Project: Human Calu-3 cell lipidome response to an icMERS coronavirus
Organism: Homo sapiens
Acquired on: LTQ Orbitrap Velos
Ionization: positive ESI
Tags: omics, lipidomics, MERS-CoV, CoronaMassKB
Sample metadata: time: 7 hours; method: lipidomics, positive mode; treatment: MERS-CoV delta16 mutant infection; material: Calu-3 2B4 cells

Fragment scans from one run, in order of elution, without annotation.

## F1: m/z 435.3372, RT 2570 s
(85.0030 | 27)
(86.0463 | 12)
(99.0600 | 12)
(100.1209 | 6)
(123.0693 | 5)
(127.0586 | 42)
(128.1126 | 20)
(129.1255 | 7)
(141.1101 | 34)
(142.0956 | 24)
(143.0807 | 11)
(150.0929 | 10)
(151.0345 | 10)
(171.2092 | 5)
(233.2641 | 6)
(275.2860 | 18)
(276.1560 | 42)
(277.1636 | 53)
(287.7697 | 7)
(289.2514 | 11)
(290.2228 | 34)
(291.2347 | 50)
(293.3391 | 9)
(294.2797 | 11)
(295.2258 | 14)
(308.2451 | 11)
(309.2414 | 9)
(322.9145 | 25)
(375.3800 | 15)
(376.6649 | 6)
(377.4069 | 35)
(391.3800 | 9)
(393.4382 | 6)
(399.4353 | 13)
(417.3949 | 100)
(418.4044 | 11)

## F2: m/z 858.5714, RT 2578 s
(184.0114 | 15)
(493.3824 | 6)
(503.3200 | 36)
(520.2448 | 6)
(545.5343 | 8)
(547.3513 | 5)
(572.6660 | 9)
(598.7206 | 5)
(602.4472 | 7)
(655.9644 | 6)
(657.5376 | 6)
(659.7100 | 40)
(673.7368 | 65)
(717.6543 | 7)
(719.6630 | 7)
(730.4726 | 7)
(757.8437 | 7)
(771.5782 | 52)
(772.6170 | 16)
(773.5344 | 11)
(777.8690 | 5)
(784.6193 | 6)
(786.8773 | 10)
(797.0573 | 8)
(798.6876 | 24)
(799.7266 | 100)
(800.7318 | 20)
(802.4448 | 11)
(810.3694 | 5)
(822.4542 | 12)
(827.4611 | 17)
(828.9600 | 6)
(837.6317 | 8)
(840.6402 | 43)
(841.6697 | 29)
(850.0895 | 7)

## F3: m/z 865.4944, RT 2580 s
(463.2351 | 29)
(464.3536 | 6)
(509.2632 | 100)
(510.2331 | 14)
(527.2901 | 2)
(847.4628 | 8)

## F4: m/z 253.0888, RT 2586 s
(58.9914 | 44)
(109.0554 | 4)
(113.0609 | 2)
(121.1447 | 2)
(128.9255 | 2)
(137.1737 | 4)
(138.1141 | 6)
(139.0412 | 4)
(147.1612 | 2)
(151.0090 | 6)
(163.1227 | 4)
(167.0113 | 3)
(168.8928 | 4)
(175.0425 | 3)
(177.0022 | 6)
(179.0317 | 5)
(181.1133 | 3)
(193.0310 | 43)
(194.1954 | 5)
(195.0453 | 69)
(196.1598 | 13)
(197.1665 | 7)
(199.1613 | 3)
(207.1215 | 9)
(207.9107 | 2)
(210.2087 | 3)
(211.0996 | 58)
(217.1573 | 11)
(225.2193 | 6)
(235.2362 | 100)
(236.2477 | 11)

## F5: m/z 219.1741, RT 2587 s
(59.0070 | 3)
(81.0173 | 13)
(86.9504 | 7)
(107.1097 | 10)
(109.0475 | 21)
(121.0942 | 7)
(122.9631 | 7)
(133.0166 | 8)
(135.0678 | 18)
(136.9797 | 2)
(141.0267 | 12)
(145.0260 | 21)
(149.1630 | 24)
(159.1643 | 50)
(162.1099 | 34)
(163.1034 | 60)
(173.1990 | 17)
(175.0935 | 19)
(176.1778 | 7)
(177.8576 | 35)
(187.0565 | 8)
(192.1658 | 7)
(200.1142 | 9)
(201.1719 | 100)
(202.1831 | 59)
(203.0930 | 56)
(204.1165 | 8)
(214.1010 | 6)

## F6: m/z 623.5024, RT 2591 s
(145.0722 | 2)
(154.8035 | 2)
(169.0662 | 3)
(183.0727 | 2)
(199.1089 | 2)
(225.1455 | 2)
(239.2422 | 4)
(313.2858 | 15)
(339.4145 | 3)
(367.2965 | 4)
(511.3724 | 16)
(565.5225 | 3)
(566.5345 | 4)
(567.4229 | 100)
(568.4529 | 8)
(605.5452 | 5)
(606.6443 | 2)

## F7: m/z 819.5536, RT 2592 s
(102.1009 | 2)
(120.9663 | 31)
(184.0736 | 35)
(192.0148 | 3)
(201.9739 | 2)
(248.7214 | 3)
(262.0496 | 2)
(291.0401 | 2)
(313.2740 | 19)
(339.2901 | 36)
(359.4244 | 2)
(361.2735 | 28)
(373.9284 | 3)
(383.2567 | 32)
(387.2901 | 13)
(389.2433 | 3)
(396.2510 | 2)
(409.2716 | 14)
(433.2329 | 27)
(454.2979 | 3)
(459.2484 | 72)
(481.2327 | 100)
(507.2484 | 32)
(539.4090 | 3)

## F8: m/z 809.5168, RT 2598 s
(116.1151 | 3)
(167.9792 | 8)
(168.8263 | 4)
(184.0733 | 100)
(185.0770 | 12)
(369.3592 | 4)
(450.9779 | 6)
(767.4617 | 6)
(770.3124 | 5)

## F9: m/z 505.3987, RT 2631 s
(109.0099 | 65)
(109.1012 | 100)
(128.9525 | 97)

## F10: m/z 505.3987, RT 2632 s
(187.0102 | 4)
(221.2075 | 4)
(235.1746 | 2)
(247.2190 | 3)
(251.2520 | 4)
(271.2110 | 3)
(280.9950 | 4)
(311.3289 | 5)
(360.2808 | 3)
(379.3275 | 3)
(385.3980 | 3)
(386.3938 | 3)
(389.3806 | 6)
(391.3294 | 5)
(393.3226 | 4)
(401.3879 | 3)
(407.3670 | 10)
(411.3781 | 3)
(415.7505 | 3)
(417.4423 | 3)
(423.1147 | 4)
(425.3269 | 4)
(431.4571 | 9)
(433.9173 | 4)
(441.3603 | 3)
(445.4829 | 25)
(446.6756 | 7)
(447.4441 | 6)
(460.5310 | 3)
(463.4673 | 4)
(469.4370 | 11)
(487.4763 | 100)
(488.4149 | 25)
(489.5172 | 7)
(497.0103 | 33)
(498.1040 | 3)

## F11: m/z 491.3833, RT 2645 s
(109.0723 | 2)
(123.0257 | 4)
(136.9721 | 3)
(151.1418 | 2)
(154.9847 | 13)
(181.0155 | 2)
(195.0382 | 4)
(197.1554 | 2)
(239.2285 | 2)
(270.3304 | 6)
(309.3500 | 2)
(333.4132 | 3)
(359.3850 | 4)
(375.4365 | 4)
(389.3605 | 2)
(390.3887 | 3)
(391.4001 | 2)
(403.0868 | 4)
(405.7166 | 2)
(406.7798 | 3)
(408.9885 | 4)
(419.3833 | 3)
(420.4196 | 3)
(429.3034 | 4)
(431.4741 | 28)
(432.9042 | 4)
(433.5046 | 10)
(435.3552 | 4)
(445.5327 | 6)
(446.4595 | 4)
(455.2596 | 10)
(463.5598 | 4)
(473.4444 | 100)
(474.4340 | 14)
(482.5395 | 6)
(483.5866 | 2)

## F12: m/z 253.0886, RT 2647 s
(59.0673 | 46)
(69.0676 | 3)
(97.1194 | 2)
(98.1024 | 3)
(111.1094 | 6)
(112.0830 | 2)
(112.9957 | 5)
(123.0592 | 6)
(125.0994 | 4)
(135.1153 | 3)
(137.1170 | 6)
(138.1741 | 11)
(139.0268 | 5)
(147.0371 | 4)
(149.1187 | 3)
(151.0744 | 6)
(155.1281 | 9)
(156.2020 | 5)
(165.1402 | 7)
(168.9814 | 12)
(177.2261 | 5)
(178.1386 | 5)
(179.0575 | 6)
(191.1631 | 3)
(192.9768 | 72)
(194.1771 | 6)
(194.9832 | 94)
(196.1889 | 26)
(197.1032 | 3)
(199.2065 | 4)
(207.1041 | 8)
(210.9778 | 100)
(217.1465 | 6)
(225.1882 | 3)
(235.1785 | 98)
(236.2878 | 18)

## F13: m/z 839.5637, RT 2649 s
(183.9984 | 3)
(191.1662 | 3)
(207.9675 | 5)
(287.1320 | 4)
(437.3851 | 6)
(463.2539 | 62)
(481.3420 | 4)
(485.3059 | 94)
(503.4122 | 15)
(511.3999 | 5)
(641.7101 | 6)
(646.8459 | 4)
(654.7090 | 6)
(655.6548 | 100)
(673.8055 | 4)
(693.4987 | 3)
(699.9559 | 4)
(719.6565 | 3)
(724.4801 | 5)
(742.6819 | 5)
(753.7130 | 10)
(755.6467 | 4)
(766.5999 | 21)
(767.5486 | 4)
(779.5938 | 5)
(781.3198 | 8)
(781.9854 | 7)
(782.7192 | 9)
(785.5615 | 3)
(795.8995 | 3)
(804.5228 | 5)
(805.7838 | 3)
(818.8787 | 3)
(819.5571 | 3)
(822.7278 | 26)
(823.7056 | 15)

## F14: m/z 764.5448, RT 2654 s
(183.9553 | 100)
(198.9652 | 2)
(267.1738 | 4)
(339.3439 | 6)
(341.2563 | 3)
(524.3907 | 2)
(579.5681 | 3)
(623.5195 | 84)
(746.5733 | 10)
(747.6589 | 2)

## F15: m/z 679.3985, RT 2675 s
(127.0912 | 3)
(144.0632 | 3)
(184.0735 | 100)
(185.0772 | 31)
(186.0780 | 35)
(187.0806 | 7)
(233.7792 | 3)
(237.9507 | 3)
(400.7052 | 4)
(605.5217 | 3)
(621.3475 | 36)
(657.5289 | 4)

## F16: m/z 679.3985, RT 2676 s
(184.0330 | 12)
(185.0775 | 9)
(186.0017 | 8)
(187.0833 | 4)
(293.0375 | 2)
(340.3672 | 21)
(537.2895 | 4)
(549.3444 | 2)
(551.5963 | 3)
(605.5804 | 3)
(619.3292 | 7)
(621.3749 | 100)
(623.4489 | 3)
(643.4710 | 3)
(660.6077 | 5)
(661.5996 | 21)
(662.4760 | 14)

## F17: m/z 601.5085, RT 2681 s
(203.1136 | 3)
(204.1684 | 3)
(269.2435 | 4)
(270.1877 | 9)
(271.3224 | 3)
(313.2747 | 54)
(314.2530 | 100)
(315.2711 | 59)
(344.3327 | 2)
(368.3203 | 2)
(543.5555 | 3)
(583.4228 | 12)
(584.5559 | 4)
(592.8350 | 2)
(601.5083 | 20)

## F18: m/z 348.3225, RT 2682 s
(84.9052 | 9)
(109.1449 | 9)
(121.1006 | 9)
(123.0990 | 13)
(135.1279 | 14)
(138.0544 | 9)
(163.1267 | 9)
(163.9029 | 14)
(178.1863 | 7)
(200.1461 | 6)
(204.1919 | 6)
(205.1240 | 6)
(211.0786 | 10)
(228.1183 | 6)
(229.1268 | 6)
(230.0909 | 22)
(233.2922 | 7)
(234.1378 | 26)
(239.2032 | 5)
(255.2037 | 5)
(273.2099 | 12)
(275.2168 | 6)
(287.3322 | 10)
(289.2773 | 7)
(290.2666 | 11)
(292.2937 | 10)
(303.3391 | 16)
(304.2917 | 13)
(305.1483 | 14)
(306.3736 | 13)
(307.9754 | 11)
(312.2108 | 7)
(321.3784 | 10)
(330.3583 | 100)
(331.3083 | 52)
(340.6517 | 13)

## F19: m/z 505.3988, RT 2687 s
(137.1585 | 3)
(191.1428 | 2)
(201.1550 | 2)
(217.2026 | 2)
(239.1739 | 3)
(251.2369 | 3)
(255.1264 | 4)
(267.1767 | 3)
(277.2426 | 5)
(279.8826 | 2)
(363.3146 | 2)
(365.3307 | 3)
(377.4363 | 3)
(393.3624 | 4)
(407.3685 | 2)
(411.4250 | 5)
(429.5074 | 3)
(431.5302 | 5)
(437.3691 | 3)
(442.5016 | 3)
(443.4368 | 6)
(445.4839 | 25)
(446.6673 | 4)
(447.4580 | 4)
(460.3847 | 4)
(469.5071 | 11)
(470.5027 | 3)
(473.5440 | 3)
(477.5260 | 9)
(486.4672 | 11)
(487.4643 | 100)
(488.4860 | 24)
(497.0721 | 19)

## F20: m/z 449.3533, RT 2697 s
(83.0475 | 6)
(85.0325 | 49)
(86.1036 | 27)
(99.0264 | 28)
(101.0831 | 3)
(109.0027 | 4)
(123.1019 | 4)
(140.9976 | 100)
(142.0370 | 85)
(143.0481 | 18)
(148.9288 | 9)
(149.9444 | 7)
(151.0486 | 4)
(166.9496 | 7)
(168.0509 | 6)
(168.9856 | 5)
(179.0910 | 4)
(288.9399 | 21)
(290.1210 | 51)
(291.1022 | 45)
(295.2268 | 3)
(307.1873 | 20)
(308.1779 | 84)
(309.1399 | 98)
(337.2843 | 3)
(361.3788 | 3)
(383.3626 | 5)
(389.3906 | 6)
(391.4255 | 11)
(393.2231 | 7)
(403.4424 | 3)
(413.4478 | 10)
(430.2898 | 7)
(431.4123 | 72)
(432.4511 | 4)
(438.3063 | 3)

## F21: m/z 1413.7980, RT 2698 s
(696.2985 | 23)
(901.7120 | 22)
(1266.8165 | 100)
(1267.7764 | 73)

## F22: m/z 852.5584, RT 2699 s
(183.9454 | 76)
(287.0387 | 11)
(406.4786 | 39)
(449.1810 | 5)
(451.2968 | 12)
(464.4382 | 8)
(469.4645 | 15)
(509.3035 | 7)
(540.2656 | 5)
(616.4106 | 7)
(634.3561 | 27)
(635.5801 | 6)
(652.4690 | 8)
(653.6945 | 36)
(662.1916 | 5)
(667.7805 | 11)
(672.5429 | 5)
(693.6719 | 5)
(717.2599 | 7)
(740.5460 | 7)
(754.5745 | 9)
(755.6600 | 6)
(761.4383 | 5)
(765.5571 | 58)
(766.5371 | 8)
(776.8430 | 5)
(779.4433 | 5)
(790.4833 | 8)
(792.6642 | 13)
(793.5787 | 6)
(794.3671 | 6)
(796.4401 | 19)
(809.9753 | 27)
(832.5532 | 7)
(834.7407 | 100)
(839.2217 | 10)

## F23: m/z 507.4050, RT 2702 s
(151.1744 | 2)
(234.2269 | 2)
(253.1087 | 6)
(271.2479 | 2)
(272.2993 | 3)
(301.3690 | 4)
(321.2786 | 2)
(333.1823 | 2)
(334.7526 | 3)
(335.3681 | 5)
(377.4357 | 4)
(383.3091 | 2)
(407.4608 | 3)
(409.4391 | 7)
(419.4564 | 3)
(421.3634 | 4)
(423.3284 | 4)
(427.5100 | 3)
(431.3424 | 3)
(443.4770 | 4)
(444.3476 | 3)
(447.3276 | 10)
(448.5385 | 8)
(449.6894 | 17)
(451.2235 | 3)
(461.5328 | 6)
(471.5048 | 15)
(475.4040 | 4)
(477.4151 | 5)
(489.4735 | 100)
(490.5089 | 15)
(496.8057 | 2)
(498.4482 | 6)
(499.2901 | 4)

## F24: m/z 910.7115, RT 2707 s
(283.1877 | 29)
(357.2502 | 11)
(437.3865 | 18)
(580.5046 | 12)
(581.5078 | 11)
(622.5811 | 11)
(625.3889 | 25)
(628.4630 | 13)
(639.5406 | 27)
(647.6868 | 12)
(648.6989 | 17)
(650.7233 | 49)
(668.7554 | 21)
(680.5332 | 16)
(709.8615 | 15)
(762.8365 | 15)
(778.4320 | 13)
(782.4980 | 15)
(783.5588 | 18)
(791.2686 | 16)
(792.6941 | 11)
(820.3710 | 24)
(822.7393 | 12)
(824.1362 | 17)
(826.1447 | 38)
(834.9185 | 13)
(849.8704 | 14)
(851.7105 | 15)
(852.8480 | 13)
(853.6486 | 14)
(858.1700 | 13)
(867.8972 | 11)
(880.3652 | 15)
(881.6147 | 12)
(892.8455 | 100)
(893.5911 | 34)

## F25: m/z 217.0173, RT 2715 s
(111.1068 | 4)
(115.0303 | 13)
(133.1731 | 5)
(142.1617 | 3)
(149.0990 | 2)
(155.0328 | 56)
(157.0587 | 100)
(158.1288 | 12)
(161.2106 | 3)
(173.1352 | 47)
(175.0131 | 11)
(175.9474 | 12)
(198.1969 | 4)
(199.1049 | 63)
(199.8466 | 4)

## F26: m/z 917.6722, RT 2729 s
(469.3300 | 60)
(470.3398 | 100)
(471.3492 | 61)
(899.2497 | 2)

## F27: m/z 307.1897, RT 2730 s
(56.9661 | 3)
(71.0707 | 9)
(85.0438 | 25)
(99.0380 | 9)
(141.0518 | 22)
(148.9318 | 100)
(166.9739 | 37)
(251.1035 | 2)
(289.1311 | 21)

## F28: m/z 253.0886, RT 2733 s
(59.0699 | 43)
(95.1077 | 3)
(109.1186 | 3)
(134.9735 | 6)
(137.1748 | 3)
(138.0803 | 8)
(139.0079 | 3)
(141.0146 | 3)
(146.9498 | 3)
(149.1091 | 3)
(150.9827 | 10)
(153.1361 | 2)
(161.1602 | 3)
(165.1398 | 3)
(167.2118 | 3)
(169.0267 | 7)
(175.0365 | 4)
(177.0164 | 6)
(178.2025 | 3)
(179.1216 | 7)
(189.2271 | 6)
(193.0576 | 34)
(194.9414 | 96)
(196.0828 | 16)
(197.1111 | 3)
(207.1551 | 9)
(210.9710 | 62)
(217.1278 | 15)
(225.1556 | 9)
(234.2503 | 2)
(235.1471 | 100)
(236.2332 | 7)

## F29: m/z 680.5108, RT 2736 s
(124.9998 | 2)
(184.0734 | 100)
(185.0770 | 29)
(186.0778 | 13)

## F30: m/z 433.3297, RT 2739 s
(85.0267 | 25)
(98.9768 | 11)
(127.0163 | 38)
(141.0222 | 55)
(148.9124 | 64)
(167.0928 | 3)
(238.9564 | 4)
(275.0319 | 100)
(287.8130 | 2)
(289.0801 | 87)
(293.1247 | 18)
(307.1789 | 13)
(320.8757 | 8)
(322.9845 | 5)
(373.0923 | 2)
(375.4619 | 3)
(377.1679 | 3)
(415.4453 | 20)
(416.2939 | 7)

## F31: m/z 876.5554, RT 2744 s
(184.1620 | 14)
(463.3434 | 12)
(469.4485 | 9)
(470.3572 | 12)
(534.2712 | 11)
(577.5757 | 47)
(586.3273 | 19)
(592.1586 | 10)
(621.2059 | 16)
(676.6234 | 10)
(677.7745 | 17)
(684.9042 | 9)
(687.7135 | 16)
(689.0387 | 13)
(691.7839 | 93)
(693.4585 | 13)
(700.6810 | 34)
(717.8596 | 16)
(750.7778 | 10)
(788.8309 | 8)
(789.5320 | 18)
(790.8499 | 18)
(791.6296 | 99)
(792.4468 | 9)
(802.5870 | 10)
(805.4653 | 10)
(806.4406 | 9)
(816.6875 | 22)
(817.6913 | 48)
(818.6956 | 25)
(820.4934 | 13)
(821.4068 | 19)
(841.8435 | 12)
(846.8168 | 14)
(858.6291 | 100)
(859.7302 | 24)

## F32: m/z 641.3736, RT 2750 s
(109.1010 | 5)
(126.9888 | 4)
(140.8422 | 5)
(146.9819 | 100)
(211.2059 | 6)
(248.7430 | 5)
(250.7550 | 4)
(428.4822 | 5)
(459.9525 | 4)
(495.4402 | 35)
(503.0848 | 4)
(504.8124 | 4)
(517.4217 | 26)
(590.5286 | 4)

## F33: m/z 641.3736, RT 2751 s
(195.0471 | 7)
(315.2484 | 2)
(350.0054 | 3)
(364.6970 | 3)
(469.4285 | 7)
(495.5529 | 14)
(517.5160 | 100)
(581.4835 | 2)
(583.5964 | 4)
(585.2697 | 4)
(605.4886 | 2)
(623.5151 | 21)
(624.6717 | 9)
(633.3995 | 2)

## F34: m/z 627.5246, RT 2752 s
(159.2069 | 3)
(171.0668 | 4)
(199.2142 | 3)
(203.1441 | 6)
(204.1761 | 4)
(269.3136 | 6)
(271.2914 | 3)
(315.1654 | 9)
(339.3336 | 50)
(340.3568 | 100)
(341.3397 | 71)
(344.3972 | 2)
(451.0574 | 2)
(469.5047 | 5)
(567.5085 | 7)
(568.5727 | 2)
(569.3652 | 10)
(585.0737 | 6)
(609.5991 | 13)
(610.6155 | 5)

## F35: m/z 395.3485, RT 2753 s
(95.1331 | 4)
(97.0672 | 3)
(107.0869 | 3)
(109.0979 | 8)
(111.0382 | 4)
(123.0541 | 8)
(125.1471 | 10)
(137.1065 | 7)
(143.0819 | 4)
(151.1913 | 9)
(167.1466 | 4)
(179.2213 | 5)
(191.1812 | 6)
(195.2074 | 3)
(205.1131 | 3)
(209.1501 | 4)
(211.2493 | 3)
(221.2362 | 3)
(233.2356 | 8)
(267.3249 | 5)
(281.3057 | 3)
(283.3164 | 6)
(293.3208 | 4)
(295.3125 | 2)
(297.2949 | 5)
(317.3402 | 4)
(325.3794 | 3)
(333.3592 | 4)
(334.7071 | 3)
(336.3801 | 3)
(339.3463 | 4)
(359.3836 | 32)
(367.4162 | 3)
(373.0275 | 5)
(377.3910 | 100)
(378.3598 | 11)

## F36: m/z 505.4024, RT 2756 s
(166.9319 | 5)
(195.1531 | 3)
(201.2418 | 2)
(255.1145 | 3)
(261.2252 | 3)
(271.0281 | 3)
(273.2244 | 2)
(277.2228 | 3)
(295.2512 | 2)
(309.2399 | 3)
(343.3167 | 2)
(346.3340 | 2)
(363.3530 | 2)
(366.2488 | 2)
(387.3348 | 3)
(403.4285 | 3)
(405.7052 | 3)
(407.3462 | 5)
(417.1991 | 6)
(429.4736 | 2)
(431.4770 | 6)
(433.5112 | 3)
(441.4836 | 2)
(445.3947 | 9)
(447.3564 | 14)
(449.3398 | 3)
(460.4698 | 3)
(461.8411 | 2)
(463.3801 | 2)
(469.5447 | 7)
(477.7949 | 3)
(486.4185 | 15)
(487.5227 | 70)
(488.4605 | 18)
(496.9578 | 13)
(505.3952 | 100)

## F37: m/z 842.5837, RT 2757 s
(184.0102 | 16)
(367.2957 | 12)
(393.1194 | 24)
(435.1842 | 10)
(461.3283 | 12)
(463.1811 | 20)
(470.4913 | 14)
(487.3026 | 22)
(489.3334 | 7)
(533.8422 | 8)
(545.2413 | 10)
(552.3590 | 8)
(583.6662 | 7)
(584.6102 | 8)
(600.6350 | 7)
(603.6877 | 10)
(630.7150 | 7)
(643.6998 | 15)
(648.9798 | 14)
(657.7517 | 100)
(680.4170 | 8)
(702.7598 | 18)
(723.5213 | 17)
(724.7536 | 13)
(738.9690 | 8)
(756.1110 | 11)
(757.4708 | 12)
(768.7454 | 12)
(782.9708 | 39)
(784.7571 | 14)
(789.5445 | 9)
(797.6903 | 11)
(811.9060 | 9)
(824.0276 | 30)
(824.8020 | 52)
(825.6401 | 26)

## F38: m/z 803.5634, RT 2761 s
(203.0553 | 7)
(204.0574 | 4)
(219.0986 | 100)
(220.0806 | 78)
(221.0667 | 19)
(561.2706 | 3)
(562.2291 | 2)
(729.6413 | 5)
(730.4456 | 11)
(785.2726 | 8)
(786.4048 | 38)

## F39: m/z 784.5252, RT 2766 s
(95.0854 | 3)
(120.9657 | 3)
(146.9830 | 3)
(163.1113 | 2)
(184.0735 | 100)
(203.1437 | 8)
(203.1786 | 2)
(204.1469 | 3)
(207.9992 | 3)
(219.1747 | 26)
(220.1781 | 11)
(227.2022 | 2)
(255.2328 | 2)
(260.1644 | 2)
(313.2743 | 15)
(325.2733 | 3)
(346.1769 | 3)
(347.1820 | 3)
(437.3365 | 3)
(445.2372 | 2)
(446.2380 | 2)
(459.2443 | 3)
(460.2515 | 3)
(541.4617 | 3)
(599.5034 | 13)
(601.5184 | 3)
(665.4759 | 2)

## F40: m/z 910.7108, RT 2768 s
(269.0899 | 5)
(283.1084 | 10)
(284.0771 | 13)
(285.0414 | 10)
(441.4537 | 6)
(472.3361 | 6)
(473.5172 | 12)
(474.1894 | 52)
(482.4196 | 7)
(604.3944 | 6)
(628.1398 | 9)
(628.7880 | 19)
(648.5871 | 43)
(649.6708 | 72)
(650.6198 | 100)
(651.7131 | 34)
(666.6558 | 9)
(690.4512 | 6)
(691.7108 | 18)
(692.4389 | 54)
(693.3947 | 12)
(711.5661 | 8)
(723.7759 | 10)
(803.4588 | 11)
(823.5479 | 8)
(825.4634 | 7)
(834.6190 | 8)
(835.3616 | 6)
(850.6270 | 29)
(851.5568 | 7)
(852.8961 | 5)
(868.4973 | 6)
(869.6084 | 6)
(879.5063 | 7)
(892.9663 | 14)
(893.7200 | 15)
